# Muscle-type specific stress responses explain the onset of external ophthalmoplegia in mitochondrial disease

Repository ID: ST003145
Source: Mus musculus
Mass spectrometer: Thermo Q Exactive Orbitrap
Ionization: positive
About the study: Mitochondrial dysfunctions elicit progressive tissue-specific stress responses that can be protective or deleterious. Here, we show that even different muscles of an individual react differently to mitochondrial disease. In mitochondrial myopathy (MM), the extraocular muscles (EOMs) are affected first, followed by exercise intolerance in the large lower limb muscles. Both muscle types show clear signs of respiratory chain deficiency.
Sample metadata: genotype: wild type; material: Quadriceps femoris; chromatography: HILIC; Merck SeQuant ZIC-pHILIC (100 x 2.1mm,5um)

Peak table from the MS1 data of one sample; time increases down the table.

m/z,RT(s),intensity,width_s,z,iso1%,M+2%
240.028,259,1.6e5,16,-,-,-
219.072,259,1.3e5,14,-,-,-
213.011,260,2.6e6,16,1,5,-
104.071,260,2.3e6,37,-,-,-
264.082,260,1.8e6,16,1,11,-
134.027,260,1.7e6,12,1,5,-
184.097,260,1.6e6,13,1,8,-
86.096,260,1.5e6,20,-,-,-
230.139,260,1.2e6,16,1,11,-
132.102,260,1.1e6,30,1,7,-
253.004,260,7.7e5,15,1,12,-
194.085,260,7.3e5,73,-,-,-
117.066,260,7.0e5,8,-,-,-
144.982,260,6.9e5,73,-,-,-
100.039,260,6.6e5,9,-,-,-
196.064,260,4.6e5,15,-,-,-
175.108,260,4.4e5,18,-,-,-
139.048,260,4.2e5,11,-,-,-
358.994,260,2.7e5,16,-,-,-
169.047,260,2.4e5,16,-,-,-
185.092,260,2.0e5,22,-,-,-
89.071,260,1.9e5,19,-,-,-
120.066,260,1.7e5,7,-,-,-
309.184,260,1.6e5,27,-,-,-
160.133,262,1.9e6,14,1,7,-
234.077,262,1.5e6,64,-,-,-
231.022,262,1.3e6,15,1,8,-
296.993,262,9.3e5,16,1,9,-
129.055,262,2.7e5,14,-,-,-
464.958,262,2.2e5,16,-,-,-
218.046,262,1.9e5,16,-,-,-
359.069,262,1.6e5,12,-,-,-
191.029,263,8.1e5,16,1,8,-
380.976,263,3.5e5,15,-,-,-
221.116,263,1.7e5,15,-,-,-
318.975,264,6.2e5,15,-,-,-
267.106,264,2.2e5,13,-,-,-
275.012,264,1.8e5,16,-,-,-
358.968,264,1.5e5,15,-,-,-
156.999,265,3.0e5,11,-,-,-
336.986,265,2.3e5,19,-,-,-
402.958,265,2.2e5,19,-,-,-
376.223,265,2.1e5,20,-,-,-
182.048,266,1.7e5,22,-,-,-
136.076,266,1.5e5,18,-,-,-
276.181,267,1.6e6,16,1,14,-
240.142,267,1.6e5,64,-,-,-
104.071,270,1.8e6,13,-,-,-
132.066,270,7.4e5,21,1,6,-
295.140,270,7.2e5,22,1,18,-
162.113,270,5.5e5,16,-,-,-
157.058,270,2.2e5,11,-,-,-
260.149,270,1.7e5,16,-,-,-
148.074,270,1.4e5,8,-,-,-
136.062,271,1.5e6,6,-,-,-
176.030,271,2.0e5,19,-,-,-
274.165,273,2.3e5,20,-,-,-
72.081,274,3.6e5,11,-,-,-
216.022,274,1.4e5,22,-,-,-
106.972,276,1.6e6,8,-,-,-
59.061,276,8.2e5,52,-,-,-
144.066,276,3.6e5,35,-,-,-
144.102,276,2.3e5,21,-,-,-
258.170,277,1.7e6,22,1,13,-
255.145,277,9.9e5,27,-,-,-
269.101,277,2.5e5,14,-,-,-
257.113,277,2.2e5,14,-,-,-
196.947,277,2.1e5,12,-,-,-
276.269,277,1.4e5,21,-,-,-
301.140,278,2.2e6,20,1,16,-
156.954,278,2.5e5,14,-,-,-
205.118,278,2.0e5,39,-,-,-
281.295,278,1.8e5,37,-,-,-
139.073,279,3.2e5,13,-,-,-
323.122,279,2.5e5,22,-,-,-
112.039,280,3.7e5,9,-,-,-
99.055,280,3.0e5,14,-,-,-
283.129,280,1.4e5,12,-,-,-
106.972,281,1.9e6,16,-,-,-
258.109,283,2.6e5,13,-,-,-
187.058,284,1.3e6,20,1,7,-
207.113,284,5.6e5,12,1,20,-
210.087,284,2.6e5,12,-,-,-
147.065,284,2.3e5,20,-,-,-
124.112,285,1.7e6,14,1,12,-
182.102,285,1.1e6,20,1,8,-
165.076,285,8.5e5,22,1,10,-
317.100,285,7.4e5,14,1,12,-
173.129,285,4.5e5,25,-,-,-
339.082,285,4.4e5,13,1,11,-
72.081,285,4.0e5,11,-,-,-
178.053,285,3.4e5,20,-,-,-
149.092,285,3.0e5,12,-,-,-
198.185,285,1.8e5,57,-,-,-
219.080,285,1.4e5,22,-,-,-
184.170,286,5.9e5,22,1,10,-
69.045,286,5.2e5,27,-,-,-
70.065,286,2.0e5,13,-,-,-
122.035,287,1.4e5,12,-,-,-
59.061,289,8.4e5,21,-,-,-
137.059,290,4.8e5,6,-,-,-
189.069,290,1.4e5,23,-,-,-
104.071,292,1.7e6,20,-,-,-
139.043,292,8.0e5,12,-,-,-
126.066,292,6.3e5,14,1,15,-
136.057,292,4.1e5,9,-,-,-
136.056,292,2.5e5,8,-,-,-
156.089,292,1.9e5,5,-,-,-
305.190,292,1.6e5,12,-,-,-
342.239,293,1.2e6,30,-,-,-
208.064,293,1.7e5,23,-,-,-
310.176,293,1.7e5,52,-,-,-
494.157,293,1.6e5,21,-,-,-
251.989,293,1.3e5,19,-,-,-
172.116,294,2.7e5,76,-,-,-
211.997,294,2.2e5,21,-,-,-
269.124,296,4.4e5,26,1,19,-
472.175,296,2.5e5,30,-,-,-
234.134,296,1.7e5,73,-,-,-
282.191,296,1.5e5,30,-,-,-
343.242,297,2.4e5,29,-,-,-
125.071,298,3.9e5,14,-,-,-
174.058,298,2.6e5,15,-,-,-
327.008,298,1.7e5,74,-,-,-
137.068,298,1.4e5,8,-,-,-
182.081,298,1.4e5,8,-,-,-
106.972,299,2.2e6,41,-,-,-
146.118,299,2.2e6,14,1,8,-
192.069,299,1.3e6,13,1,10,-
96.044,299,5.1e5,9,-,-,-
111.092,299,3.5e5,10,-,-,-
236.033,299,3.2e5,13,-,-,-
214.051,299,2.8e5,16,-,-,-
115.087,299,2.5e5,9,-,-,-
218.150,299,2.1e5,11,-,-,-
186.076,299,1.7e5,11,-,-,-
95.024,299,1.7e5,7,-,-,-
117.102,299,1.6e5,34,-,-,-
100.112,299,1.5e5,19,-,-,-
193.144,300,4.1e5,141,-,-,-
249.121,300,2.3e5,6,-,-,-
355.172,300,1.7e5,5,-,-,-
57.033,300,1.4e5,14,-,-,-
216.232,301,1.5e5,21,-,-,-
114.061,304,1.6e6,10,-,-,-
197.103,305,2.1e5,9,-,-,-
352.198,305,1.4e5,8,-,-,-
114.062,306,2.6e6,9,-,-,-
227.136,306,5.8e5,10,-,-,-
57.034,306,1.5e5,10,-,-,-
116.070,307,1.2e6,19,-,-,-
325.995,307,8.5e5,14,-,-,-
114.033,307,6.9e5,9,-,-,-
114.058,307,5.9e5,13,-,-,-
114.081,307,4.3e5,9,-,-,-
318.191,307,3.7e5,28,-,-,-
55.018,307,1.6e5,16,-,-,-
86.071,308,1.9e6,15,-,-,-
293.071,308,1.3e6,9,-,-,-
114.098,308,1.1e6,7,-,-,-
303.987,308,8.2e5,16,-,-,-
199.057,308,7.7e5,13,-,-,-
355.071,308,6.6e5,8,-,-,-
229.247,308,6.3e5,13,-,-,-
177.075,308,5.8e5,12,-,-,-
74.071,308,5.3e5,7,-,-,-
59.073,308,4.0e5,23,-,-,-
116.073,308,3.6e5,13,-,-,-
114.055,308,3.1e5,17,-,-,-
377.053,308,3.1e5,9,-,-,-
114.051,308,3.0e5,13,-,-,-
113.969,308,2.1e5,21,-,-,-
59.072,308,2.0e5,19,-,-,-
56.013,308,2.0e5,15,-,-,-
56.780,308,1.7e5,12,-,-,-
271.089,310,2.6e6,10,1,11,-
228.122,310,2.4e6,13,-,-,-
242.012,310,2.2e6,14,-,-,-
263.994,310,1.9e6,15,-,-,-
229.139,310,1.1e6,19,-,-,-
198.023,310,1.0e6,14,-,-,-
347.977,310,4.7e5,17,-,-,-
493.959,310,3.2e5,12,-,-,-
229.525,310,2.9e5,20,-,-,-
58.064,310,2.1e5,27,-,-,-
159.027,310,1.9e5,6,-,-,-
58.065,311,4.3e5,27,-,-,-
228.787,311,2.8e5,22,-,-,-
228.878,311,1.9e5,15,-,-,-
229.434,311,1.7e5,12,-,-,-
409.977,312,2.8e5,13,-,-,-
155.093,312,2.2e5,17,-,-,-
72.080,312,2.0e5,15,-,-,-
152.022,312,1.8e5,19,-,-,-
70.065,313,7.5e5,15,-,-,-
227.113,313,6.9e5,14,-,-,-
242.158,313,5.5e5,41,-,-,-
369.958,313,4.2e5,15,-,-,-
250.110,313,3.8e5,13,-,-,-
144.175,314,2.1e6,17,1,11,-
251.137,314,9.2e5,16,-,-,-
72.081,314,7.8e5,23,-,-,-
137.046,314,6.9e5,21,-,-,-
166.072,314,6.8e5,6,-,-,-
57.288,314,5.3e5,19,-,-,-
143.082,314,2.3e5,26,-,-,-
115.066,314,2.2e5,13,-,-,-
291.129,314,2.2e5,12,-,-,-
181.053,314,1.6e5,8,-,-,-
114.072,315,1.4e6,15,-,-,-
142.086,315,5.9e5,35,-,-,-
148.097,315,2.1e5,10,-,-,-
90.091,315,1.9e5,16,-,-,-
70.065,316,5.7e5,9,-,-,-
429.073,316,1.6e5,9,-,-,-
147.113,316,1.3e5,20,-,-,-
206.040,318,5.0e5,28,-,-,-
345.091,318,3.3e5,14,-,-,-
352.198,318,1.8e5,12,-,-,-
217.107,318,1.8e5,28,-,-,-
215.125,318,1.8e5,20,-,-,-
141.066,319,8.4e5,40,-,-,-
323.109,319,3.9e5,13,-,-,-
242.007,319,3.3e5,16,-,-,-
130.086,320,1.9e6,15,1,9,-
276.181,320,5.3e5,20,-,-,-
86.060,320,5.0e5,15,-,-,-
166.078,320,4.3e5,6,-,-,-
331.209,320,2.1e5,17,-,-,-
384.295,320,1.9e5,5,-,-,-
144.066,320,1.9e5,52,-,-,-
232.154,320,1.7e5,12,-,-,-
483.979,320,1.6e5,19,-,-,-
166.078,321,6.5e5,19,-,-,-
229.136,321,4.6e5,24,-,-,-
399.997,322,4.9e5,20,-,-,-
325.154,322,3.5e5,22,-,-,-
316.014,325,1.9e6,19,1,10,-
118.065,325,7.5e5,6,1,14,-
421.978,325,3.1e5,13,-,-,-
77.038,325,1.8e5,14,-,-,-
104.071,326,2.3e6,10,-,-,-
189.073,326,2.0e6,13,-,-,-
162.076,326,8.7e5,19,-,-,-
131.049,326,8.4e5,15,-,-,-
356.007,326,6.9e5,21,1,16,-
286.140,326,3.8e5,14,-,-,-
481.093,326,3.7e5,13,-,-,-
404.218,326,3.0e5,12,-,-,-
251.077,326,2.5e5,13,-,-,-
377.174,326,2.0e5,11,-,-,-
263.110,326,1.7e5,8,-,-,-
165.859,326,1.3e5,14,-,-,-
397.111,327,1.4e6,15,1,28,-
149.060,327,8.4e5,19,-,-,-
190.086,327,6.0e5,14,1,22,-
378.015,327,4.9e5,16,-,-,-
144.081,327,4.8e5,15,-,-,-
269.124,327,4.3e5,16,-,-,-
437.103,327,3.6e5,12,-,-,-
91.054,327,2.6e5,9,-,-,-
332.170,327,2.2e5,13,-,-,-
137.081,328,1.9e6,5,-,-,-
194.085,328,1.4e6,21,1,12,-
103.054,328,1.2e6,9,1,11,-
360.195,328,6.3e5,33,-,-,-
207.113,328,4.5e5,14,-,-,-
226.082,328,2.7e5,12,-,-,-
184.118,328,2.6e5,12,-,-,-
107.049,328,2.1e5,14,-,-,-
188.068,328,1.8e5,16,-,-,-
294.155,328,1.3e5,12,-,-,-
211.054,329,1.2e6,16,-,-,-
166.081,329,1.0e6,15,-,-,-
190.107,329,5.8e5,51,-,-,-
276.126,329,4.4e5,25,-,-,-
166.098,329,3.4e5,16,-,-,-
93.070,329,3.0e5,15,-,-,-
246.134,329,2.9e5,16,-,-,-
503.075,329,2.6e5,15,-,-,-
266.016,329,1.7e5,20,-,-,-
331.165,329,1.5e5,5,-,-,-
258.145,329,1.4e5,10,-,-,-
166.142,330,3.6e5,12,-,-,-
187.069,330,1.3e5,18,-,-,-
166.315,330,1.3e5,14,-,-,-
103.054,332,1.1e6,8,1,12,-
166.027,332,2.7e5,13,-,-,-
124.059,332,2.0e5,25,-,-,-
77.038,332,2.0e5,8,-,-,-
150.063,332,1.7e5,16,-,-,-
381.085,332,1.5e5,18,-,-,-
190.077,332,1.4e5,14,-,-,-
82.053,333,2.0e6,7,1,6,-
454.120,333,1.2e6,13,1,23,-
167.084,333,6.5e5,16,-,-,-
476.102,333,6.1e5,14,1,21,-
180.033,333,4.9e5,29,-,-,-
126.066,333,3.7e5,13,-,-,-
302.160,333,1.6e5,12,-,-,-
243.080,333,1.4e5,13,-,-,-
267.059,333,1.3e5,7,-,-,-
104.071,334,2.6e6,8,-,-,-
446.219,334,6.6e5,11,1,20,-
290.044,334,5.2e5,15,-,-,-
245.077,334,4.1e5,14,-,-,-
72.081,334,3.9e5,12,-,-,-
236.073,334,2.4e5,18,-,-,-
250.050,334,2.1e5,19,-,-,-
478.146,334,1.9e5,9,-,-,-
445.222,334,1.6e5,9,-,-,-
90.091,334,1.5e5,16,-,-,-
105.066,334,1.4e5,12,-,-,-
257.080,334,1.4e5,13,-,-,-
560.083,334,1.3e5,15,-,-,-
121.078,334,1.3e5,16,-,-,-
81.045,335,9.4e5,31,-,-,-
95.060,335,2.5e5,33,-,-,-
113.035,335,2.4e5,18,-,-,-
216.067,335,2.3e5,16,-,-,-
101.060,336,9.3e5,16,1,9,-
329.033,336,3.3e5,19,-,-,-
119.070,337,2.3e6,16,1,7,-
311.023,337,1.6e6,18,1,12,-
154.107,337,1.6e6,16,-,-,-
281.140,337,1.0e6,16,1,13,-
160.097,337,5.3e5,22,-,-,-
83.049,337,5.0e5,16,-,-,-
373.023,337,4.8e5,18,-,-,-
252.125,337,4.6e5,27,-,-,-
235.080,337,2.6e5,13,-,-,-
303.122,339,2.3e6,13,1,13,-
71.049,339,7.5e5,18,-,-,-
298.167,339,6.5e5,15,-,-,-
302.126,339,5.1e5,15,-,-,-
280.144,339,3.2e5,15,-,-,-
395.005,339,3.1e5,19,-,-,-
261.121,339,3.0e5,35,-,-,-
311.169,339,2.8e5,16,-,-,-
295.137,339,2.1e5,11,-,-,-
253.227,339,2.0e5,20,-,-,-
368.105,339,2.0e5,9,-,-,-
188.128,339,1.7e5,26,-,-,-
263.130,339,1.5e5,18,-,-,-
186.093,339,1.5e5,20,-,-,-
200.090,339,1.3e5,12,-,-,-
264.095,340,3.1e5,23,-,-,-
457.005,340,2.8e5,20,-,-,-
351.041,340,2.7e5,16,-,-,-
297.170,340,1.8e5,16,-,-,-
89.060,340,1.8e5,14,-,-,-
157.097,340,1.6e5,29,-,-,-
258.100,340,1.5e5,12,-,-,-
128.948,341,1.6e5,18,-,-,-
259.096,342,5.2e5,15,-,-,-
139.098,342,2.2e5,19,-,-,-
151.097,342,1.9e5,56,-,-,-
98.096,342,1.7e5,12,-,-,-
254.141,343,6.3e5,16,-,-,-
237.114,343,3.7e5,16,-,-,-
160.066,343,2.8e5,20,-,-,-
321.192,343,2.3e5,31,-,-,-
128.958,344,1.4e5,11,-,-,-
72.081,346,3.8e5,6,-,-,-
146.980,346,2.0e5,44,-,-,-
253.144,346,1.7e5,16,-,-,-
165.076,347,5.3e5,13,-,-,-
243.111,347,2.1e5,20,-,-,-
327.008,347,2.0e5,35,-,-,-
286.077,347,1.6e5,32,-,-,-
117.102,347,1.4e5,22,-,-,-
128.949,347,1.3e5,13,-,-,-
187.058,348,6.9e5,13,-,-,-
191.085,348,2.2e5,14,-,-,-
198.124,348,2.1e5,27,-,-,-
298.097,349,1.4e5,24,-,-,-
224.128,350,1.5e6,55,-,-,-
239.139,350,1.4e6,45,1,15,-
59.061,350,9.0e5,21,-,-,-
229.145,350,7.0e5,20,-,-,-
200.237,350,5.8e5,30,-,-,-
222.113,350,5.0e5,33,-,-,-
144.982,350,4.6e5,42,-,-,-
340.882,350,3.2e5,16,-,-,-
200.128,350,2.8e5,35,-,-,-
146.081,350,2.4e5,59,-,-,-
229.140,350,2.2e5,17,-,-,-
183.102,350,1.9e5,29,-,-,-
212.033,350,1.6e5,14,-,-,-
290.884,350,1.6e5,10,-,-,-
193.134,350,1.5e5,22,-,-,-
175.108,350,1.4e5,22,-,-,-
158.081,350,1.4e5,32,-,-,-
178.086,350,1.3e5,11,-,-,-
274.910,351,1.1e6,18,-,-,-
138.043,351,1.0e6,5,-,-,-
318.900,351,3.2e5,20,-,-,-
132.077,351,2.0e5,21,-,-,-
329.227,353,5.3e5,27,-,-,-
472.175,353,2.0e5,33,-,-,-
